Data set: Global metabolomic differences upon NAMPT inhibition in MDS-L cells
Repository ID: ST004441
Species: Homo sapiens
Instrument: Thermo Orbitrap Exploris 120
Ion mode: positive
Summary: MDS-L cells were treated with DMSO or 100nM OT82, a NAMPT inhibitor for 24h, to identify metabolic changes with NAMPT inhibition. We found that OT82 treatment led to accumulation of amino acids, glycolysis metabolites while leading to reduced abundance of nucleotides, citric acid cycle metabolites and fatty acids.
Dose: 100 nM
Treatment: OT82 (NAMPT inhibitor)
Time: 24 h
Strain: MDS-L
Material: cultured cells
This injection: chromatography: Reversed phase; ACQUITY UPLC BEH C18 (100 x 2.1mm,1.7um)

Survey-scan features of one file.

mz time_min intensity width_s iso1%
306.895 2.07 7.9e4 12 -
416.337 2.07 7.4e4 1 -
432.258 2.07 3.8e4 2 -
790.575 2.07 3.7e4 5 -
158.964 2.08 1.8e5 4 -
265.177 2.08 7.4e4 3 -
143.143 2.08 6.2e4 1 -
163.075 2.08 4.8e4 2 -
199.130 2.08 4.2e4 1 -
346.311 2.08 3.9e4 2 -
508.857 2.08 3.7e4 2 -
372.311 2.08 3.5e5 1 -
500.380 2.08 2.2e5 2 27
505.335 2.08 1.8e5 2 34
374.327 2.08 1.3e5 2 -
265.141 2.08 1.2e5 4 -
792.591 2.08 9.4e4 13 -
811.605 2.08 9.1e4 14 -
309.204 2.08 6.7e4 5 -
319.225 2.08 5.2e4 5 -
717.563 2.08 4.7e4 5 -
316.321 2.09 3.2e5 2 -
273.254 2.09 1.4e5 2 -
312.289 2.09 1.2e5 2 -
223.169 2.09 1.0e5 5 -
272.222 2.09 1.0e5 2 -
249.146 2.09 9.8e4 4 -
269.211 2.09 9.7e4 4 -
263.162 2.09 8.8e4 2 -
113.071 2.09 3.6e5 2 -
266.152 2.09 1.3e5 2 -
193.159 2.09 1.3e5 2 -
175.148 2.09 1.1e5 3 -
76.200 2.09 1.0e5 1 -
133.101 2.09 7.1e4 2 -
329.271 2.09 5.8e4 1 -
770.563 2.09 3.9e4 5 -
130.533 2.10 4.1e5 24 -
212.237 2.10 3.0e5 2 24
191.164 2.10 1.9e5 2 -
643.569 2.10 1.4e5 1 -
139.112 2.10 1.3e5 2 -
793.544 2.10 7.8e4 8 -
407.756 2.10 7.5e4 11 -
742.574 2.10 7.4e4 8 -
762.597 2.10 6.8e4 8 -
411.740 2.10 6.2e4 5 -
835.605 2.10 4.8e4 8 -
258.279 2.10 4.0e5 2 20
352.291 2.10 3.5e5 9 56
393.740 2.10 3.3e5 2 46
726.561 2.10 2.8e5 11 -
255.159 2.10 2.1e5 1 -
211.169 2.10 1.7e5 2 -
398.311 2.10 1.3e5 2 -
403.267 2.10 1.2e5 2 -
440.869 2.10 1.2e5 7 -
134.097 2.10 1.2e5 2 -
92.057 2.10 1.1e5 1 -
503.319 2.10 9.9e4 2 -
498.902 2.10 9.6e4 6 -
109.524 2.10 8.8e4 3 -
134.095 2.10 7.4e4 1 -
333.204 2.10 7.2e4 8 -
238.907 2.10 6.4e4 11 -
745.558 2.10 5.9e4 9 -
488.873 2.10 5.3e4 6 -
131.022 2.10 5.1e4 2 -
180.138 2.10 3.8e4 2 -
754.536 2.11 4.9e5 9 -
734.571 2.11 4.1e5 12 -
780.553 2.11 3.5e5 11 63
784.586 2.11 2.7e5 12 -
746.571 2.11 2.5e5 12 51
409.220 2.11 2.1e5 3 -
130.522 2.11 2.1e5 8 -
756.554 2.11 2.0e5 10 39
174.128 2.11 1.7e5 116 -
807.572 2.11 1.6e5 3 -
718.539 2.11 1.6e5 12 33
406.748 2.11 1.5e5 10 47
753.562 2.11 1.3e5 6 -
352.898 2.11 1.2e5 3 -
731.542 2.11 1.2e5 3 -
772.586 2.11 1.1e5 3 -
294.865 2.11 9.9e4 10 -
420.885 2.11 9.4e4 5 -
830.568 2.11 9.4e4 8 -
337.235 2.11 8.5e4 8 -
138.995 2.11 7.2e4 15 -
181.122 2.11 6.5e4 4 -
738.543 2.11 6.3e4 9 -
795.610 2.11 6.2e4 4 -
848.539 2.11 6.0e4 5 -
726.543 2.11 5.7e4 5 -
690.544 2.11 5.5e4 10 -
130.905 2.11 5.3e4 10 -
230.140 2.11 4.9e4 3 -
128.071 2.11 3.8e4 4 -
241.180 2.11 3.6e4 5 -
